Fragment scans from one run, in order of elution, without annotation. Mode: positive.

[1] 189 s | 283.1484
283.1516 100
281.1666 9
253.0840 25
247.1745 5
242.1048 5
223.0597 5
210.0667 5
209.1238 5
191.1078 7
183.1074 5
181.1193 5
155.1083 5
155.0593 5
141.0701 8

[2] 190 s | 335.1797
335.1807 100
319.1459 8
317.1423 6
299.1258 6
275.1114 6
216.0970 6
187.1085 6
181.0472 9
159.1153 6
150.0634 19
149.0560 14
142.9821 7
131.0898 6
130.1309 6

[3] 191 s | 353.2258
353.2277 100
351.2086 17
351.1755 33
338.1618 4
335.2164 10
333.2061 5
294.9968 4
238.0925 5
217.1095 5
211.1370 4
209.1110 5
179.1101 5
141.0795 4
135.0805 4

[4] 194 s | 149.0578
149.0594 100
141.0582 2
132.0047 2
131.0515 2
128.0595 2
119.0837 2
106.0359 6
105.0331 40
104.9139 2

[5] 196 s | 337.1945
337.1967 100
335.1816 16
322.1650 12
257.2435 10
252.1334 10
249.9976 10
191.1050 10
181.0514 12
165.0915 15
155.1033 10
135.0773 13
118.0835 10
101.0345 11
95.0476 10

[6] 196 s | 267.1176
267.1188 100
265.1383 18
251.1599 5
249.1440 11
245.0447 13
233.1490 6
231.1364 7
209.1125 8
191.1031 6
173.0950 6
145.1029 7
135.1221 5
109.0604 6
99.0414 7

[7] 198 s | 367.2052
367.2071 84
365.1937 19
365.1348 100
341.1350 8
310.1684 5
309.1622 23
293.1320 6
291.1619 11
289.0853 4
265.1410 5
252.1258 9
251.1236 36
223.0939 5
195.0987 8

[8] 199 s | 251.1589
251.1607 100
241.1313 9
241.1036 9
233.1485 8
231.0634 9
186.0679 8
185.0875 8
161.1356 8
161.0927 11
160.0749 10
154.1245 8
151.1109 9
128.0529 8
119.0838 10

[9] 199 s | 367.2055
367.2065 87
365.1944 38
365.1341 100
349.1960 9
347.1842 7
331.1921 7
309.1633 14
291.1480 6
265.1479 7
252.1257 15
251.1214 25
243.0988 7
236.0918 7
195.0958 10

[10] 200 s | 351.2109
351.2135 100
349.1949 19
349.1582 12
333.1950 7
293.1802 8
293.1341 9
277.0969 8
235.0970 13
205.1225 6
186.1247 6
145.0986 6
143.0748 9
127.0805 6
113.0611 6

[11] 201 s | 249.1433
249.1450 100
209.0767 6
198.1022 6
191.1023 11
178.0555 6
174.0721 9
169.1007 7
165.1299 7
152.0582 7
117.0897 10
116.0572 6
107.0795 6
105.0660 6
103.0569 7

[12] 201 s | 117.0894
117.0896 100
115.0762 6
115.0500 6
91.0561 7
89.0586 8

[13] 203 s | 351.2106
351.2116 100
349.1974 19
349.1586 6
333.2121 5
315.2051 7
307.1405 11
289.1324 6
251.1588 6
235.0940 7
211.1292 7
191.0664 6
139.0724 6
109.0656 6
107.0918 5

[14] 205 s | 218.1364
203.1153 4
202.1153 12
201.1117 100
183.1008 11
139.0022 3
130.0555 4
129.0536 36
111.0438 15
101.0589 8

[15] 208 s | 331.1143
331.1159 67
299.0916 36
293.2092 12
284.0599 11
277.1751 9
275.1999 17
271.0950 23
213.0533 10
211.1660 11
196.0478 9
151.0775 9
149.0580 100
106.0348 10
105.0337 26

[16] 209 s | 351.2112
351.2134 100
349.1982 32
333.1988 10
317.2012 8
285.0697 11
274.1894 8
234.1497 9
224.1059 8
181.1317 17
171.0651 20
154.1190 8
127.0456 8
110.0687 8
107.0835 8

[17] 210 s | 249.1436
249.1446 100
247.0841 8
233.1196 6
230.1241 7
230.0759 5
218.1009 6
215.1397 5
214.0330 6
191.0226 6
189.1323 5
183.1209 5
175.1071 5
169.0593 5
109.0663 7

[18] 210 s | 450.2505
413.2893 53
401.1212 69
357.1298 50
286.1161 47
275.0532 88
269.1374 63
261.1382 47
250.0768 91
249.0757 100
213.1090 65
201.0957 74
155.1050 50
155.0680 58
133.0540 45

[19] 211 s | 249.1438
249.1440 100
247.0891 7
227.1389 8
223.1564 7
217.0488 20
209.0709 6
193.1525 7
193.0807 6
191.1442 10
189.0535 8
171.0867 8
141.0748 6
131.0875 10
107.0856 8

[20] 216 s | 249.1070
249.1080 100
247.1387 5
236.1159 7
233.1082 5
229.1567 6
228.0956 6
207.1382 5
197.1321 6
191.1048 6
184.0716 7
171.0632 6
151.1106 5
147.0447 6
144.0562 8

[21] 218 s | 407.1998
407.2023 100
405.2230 11
405.1935 10
373.2402 9
373.1928 10
365.1335 9
251.1264 11
249.1486 9
217.1360 7
183.0644 7
181.1167 7
176.1425 7
155.1083 7
107.0466 11

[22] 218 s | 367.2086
367.2059 32
365.2233 10
365.1917 33
365.1348 100
356.1355 4
353.1927 6
349.1981 5
347.1767 6
235.0969 5
225.1042 9
183.1043 4
166.0483 4
165.0921 7
99.0415 6

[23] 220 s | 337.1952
337.1972 100
335.2219 11
335.1801 31
330.1143 7
305.0869 7
297.1179 7
293.8200 7
204.1017 7
183.1424 7
175.1097 7
155.1108 6
123.0695 7
119.0838 6
107.0865 7

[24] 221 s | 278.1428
278.1440 44
263.1648 25
261.1770 27
247.0845 42
229.0742 25
210.1009 19
203.0926 38
201.0943 20
201.0441 18
185.0849 15
173.1145 19
167.0718 16
156.1104 31
155.1053 100

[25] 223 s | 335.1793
335.1819 100
333.1670 12
312.1487 8
291.1914 10
271.1303 9
235.1303 9
220.0636 8
185.0549 8
167.1157 9
150.0619 22
149.1400 10
149.0574 13
133.1029 12
123.0819 11

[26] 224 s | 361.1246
361.1218 9
331.1133 5
329.1005 14
327.2148 5
325.2026 7
291.1919 7
215.0667 5
167.0668 6
164.0782 14
163.0754 100
149.0952 6
125.0974 4
105.0683 8
105.0317 19

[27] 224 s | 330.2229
299.0904 12
296.1924 14
295.1891 47
293.2085 10
277.1812 12
275.1624 9
209.1533 11
209.1158 33
197.1191 11
193.1221 12
150.0661 14
149.0583 100
141.0866 10
105.0324 29

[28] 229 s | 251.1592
251.1607 100
249.1441 12
233.1489 12
231.1054 7
221.1356 7
207.1430 6
199.1109 6
192.0682 7
179.1448 6
161.1306 6
135.1161 8
133.1007 9
115.0584 6
109.0595 9

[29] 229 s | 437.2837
437.2859 100
435.2636 17
417.7406 5
382.2300 6
346.1736 5
337.1118 7
251.1584 8
237.1499 5
230.0819 6
220.0165 5
215.0201 6
167.0849 5
109.0636 5
99.0480 6

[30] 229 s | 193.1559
193.1553 4
177.0876 15
175.1462 10
173.0950 3
161.0801 3
142.0091 3
137.0983 3
135.1176 15
133.1019 6
123.0434 31
119.0850 4
106.0364 16
105.0699 3
105.0334 100

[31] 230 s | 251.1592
251.1594 100
249.1414 19
235.1698 3
234.1526 5
233.1490 5
222.1126 4
217.0423 6
210.0866 3
191.1066 5
173.0608 5
163.0084 3
116.0528 3
105.0312 6
95.0487 3

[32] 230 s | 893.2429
331.1178 13
293.0646 35
276.0588 15
275.0527 52
271.0942 11
250.0804 13
249.0731 100
231.0632 10
217.0483 39
205.0456 10
189.0531 13
173.0585 16
155.0689 14
118.0729 10

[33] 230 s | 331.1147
331.1146 53
299.0867 29
295.1886 14
271.0989 14
241.0415 13
223.0731 18
217.0771 11
209.1150 17
196.0476 10
155.1044 11
150.0616 18
149.0592 100
105.0329 30
91.0503 10

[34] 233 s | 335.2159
333.2012 97
333.1697 100
263.1901 42
263.0672 42
244.1196 45
235.0918 44
213.0422 42
167.0760 44
149.0570 56
141.0937 42
123.0761 73
105.0343 76
93.0685 53
91.0542 44

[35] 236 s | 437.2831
437.2863 100
435.2706 17
435.2378 18
434.2589 4
377.1934 4
343.1321 3
332.1074 3
301.1856 4
257.1619 3
225.1137 5
175.0439 3
163.1126 3
125.0958 5
106.0717 3

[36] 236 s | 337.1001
337.1038 100
335.2202 21
335.1890 25
290.1644 7
198.0853 8
170.1207 7
169.1083 8
151.1181 7
151.0668 8
149.1012 8
119.0859 7
115.0522 7
103.0952 8
95.0856 7

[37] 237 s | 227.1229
227.1244 100
209.1518 10
207.1366 5
193.1222 7
183.1379 5
174.1351 5
173.1317 4
155.1036 5
151.1104 5
149.0576 13
139.1092 5
121.0978 5
109.0996 7
95.0846 7

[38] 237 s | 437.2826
437.2861 100
435.2695 54
435.2325 25
416.2264 9
403.2379 8
312.6972 9
261.1040 7
223.1269 8
222.1064 8
219.1269 7
217.1360 7
140.0448 7
124.0796 7
117.0725 9

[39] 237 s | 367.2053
367.2101 35
365.1895 13
365.1346 100
348.1825 7
317.1710 6
217.1243 10
209.1130 9
193.1388 7
190.0758 6
189.1232 9
179.0118 5
143.0940 6
122.1032 6
119.0903 5

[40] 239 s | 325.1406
325.1425 100
309.2047 10
285.2823 13
231.1032 11
219.1019 13
191.0679 14
187.0715 9
179.0717 22
178.0614 12
177.0543 32
147.0795 12
133.0631 25
109.0644 10
107.0496 10

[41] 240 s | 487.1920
485.2368 9
437.2282 5
327.1502 7
326.1455 20
325.1421 100
319.1216 5
261.1085 10
245.0784 6
187.0744 6
186.0654 5
181.1196 5
147.0427 7
146.0362 14
107.0483 11

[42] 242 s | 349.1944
349.1944 100
347.1833 16
293.2409 8
285.0631 10
273.9915 8
272.2042 8
264.0333 9
216.0972 8
196.0953 10
195.1082 8
183.1343 8
173.0270 8
160.9892 8
133.1052 9

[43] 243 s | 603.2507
567.3179 5
367.1432 8
367.1086 9
366.1336 22
365.1333 100
262.1108 6
261.1097 45
243.1638 4
239.1288 6
181.0096 4
178.9998 5
160.9909 7
159.1204 5
133.0593 5

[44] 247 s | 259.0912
259.0925 100
257.2548 3
240.1446 3
240.0953 3
227.1602 6
171.0844 3
167.1405 8
164.0765 12
163.0712 4
153.0897 3
139.1084 3
136.0525 2
107.0837 3
105.0342 4

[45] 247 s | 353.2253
351.2122 100
279.1530 10
270.1387 10
267.0725 11
257.1942 10
250.1111 11
227.1422 9
220.0993 11
187.0810 9
185.0146 12
170.1184 10
167.0902 10
125.0938 9
119.0514 10

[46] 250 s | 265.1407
265.1415 67
263.1611 59
240.0458 61
226.1243 50
207.0998 100
205.0884 48
197.1072 52
155.0836 52
133.1052 43
125.0959 44
121.0619 43
119.0848 43
105.0676 78
91.0523 50

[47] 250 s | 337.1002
337.1020 100
335.2184 54
335.1826 9
263.1037 8
259.1457 8
247.1796 8
207.1356 7
205.0912 9
197.1323 7
191.1055 7
190.1004 8
179.0490 8
153.0920 11
147.1221 8

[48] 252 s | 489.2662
472.2579 30
471.2572 100
453.2473 60
435.2383 27
355.1719 30
301.1619 21
284.1562 22
283.1527 69
265.1403 73
261.1065 25
245.1351 32
227.1279 76
163.1105 22
119.0839 21

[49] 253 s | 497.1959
497.1976 35
495.2247 5
451.2279 4
379.2820 4
343.2498 4
262.1099 4
261.1095 47
260.0975 16
259.0933 100
257.1299 4
215.0228 4
163.0753 4
131.0874 4
109.0606 4

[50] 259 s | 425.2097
425.2149 100
423.2362 19
407.2306 15
407.1905 10
393.2644 15
375.2490 15
365.1327 10
362.1584 11
361.1645 14
357.0976 10
261.1091 13
205.0498 19
123.0439 15
109.0637 11

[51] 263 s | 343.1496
341.1450 5
311.2259 6
309.2041 8
307.1930 5
293.2084 5
291.1988 6
289.1765 5
164.0786 15
163.0745 100
135.0446 4
107.0849 5
106.0371 9
105.0329 41
95.0100 5

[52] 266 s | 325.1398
325.1423 100
323.1792 14
293.2076 15
293.1230 16
289.1790 18
287.1661 12
285.2760 29
213.0907 14
178.0595 18
177.0537 31
153.0533 12
137.0587 12
133.0609 16
107.0469 30

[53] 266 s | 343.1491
327.1924 10
309.2071 10
305.1760 9
289.1755 7
211.1370 9
203.1455 7
177.0963 7
164.0774 21
163.0753 100
155.1034 9
135.0813 9
106.0357 11
105.0326 53
97.0674 8

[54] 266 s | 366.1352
366.1382 100
364.1937 19
363.2884 16
363.2286 24
319.1461 15
295.0515 16
255.1097 14
245.1894 14
207.1349 14
193.1249 22
157.1005 15
157.0756 14
151.0766 13
99.0479 17

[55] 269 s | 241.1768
218.0981 8
203.1457 7
199.1025 8
197.0822 9
192.0711 9
191.0887 9
164.0764 13
163.0742 100
149.0941 8
139.1087 10
125.0961 13
123.1181 11
109.0623 8
105.0318 44

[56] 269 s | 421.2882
421.2924 100
419.2795 33
419.2023 9
401.2490 11
386.2560 10
384.2385 8
369.2625 12
343.1067 7
261.1042 17
241.1222 7
229.1662 7
175.1440 7
111.0409 8
95.0488 10

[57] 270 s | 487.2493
471.2458 8
470.2448 24
469.2409 100
453.2888 9
451.2312 13
299.1471 34
283.1569 9
261.1073 17
246.1394 9
245.1369 43
243.1221 9
228.1298 11
227.1277 60
179.1055 8

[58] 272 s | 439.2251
439.2290 100
437.2822 10
437.2483 13
436.2782 9
399.1423 10
387.2917 13
317.0823 9
293.2085 13
268.1455 9
251.1747 11
249.0209 8
228.1198 8
198.0909 9
135.1129 12

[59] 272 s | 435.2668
435.2709 100
433.2507 13
401.2408 8
400.2439 13
399.2372 26
397.2241 8
379.2776 8
319.1811 9
245.1377 16
229.1415 22
227.1285 37
191.1380 6
109.1021 6
107.0825 6

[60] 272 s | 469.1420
469.1460 100
467.2597 2
466.2444 2
449.2883 2
435.2709 2
433.2517 2
265.1490 2
262.1120 2
261.1069 6
257.1205 2
249.1559 2
233.0770 2
227.1262 2
149.0236 2

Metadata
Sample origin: Homo sapiens
Mass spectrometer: maXis
This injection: material: skin swab
Data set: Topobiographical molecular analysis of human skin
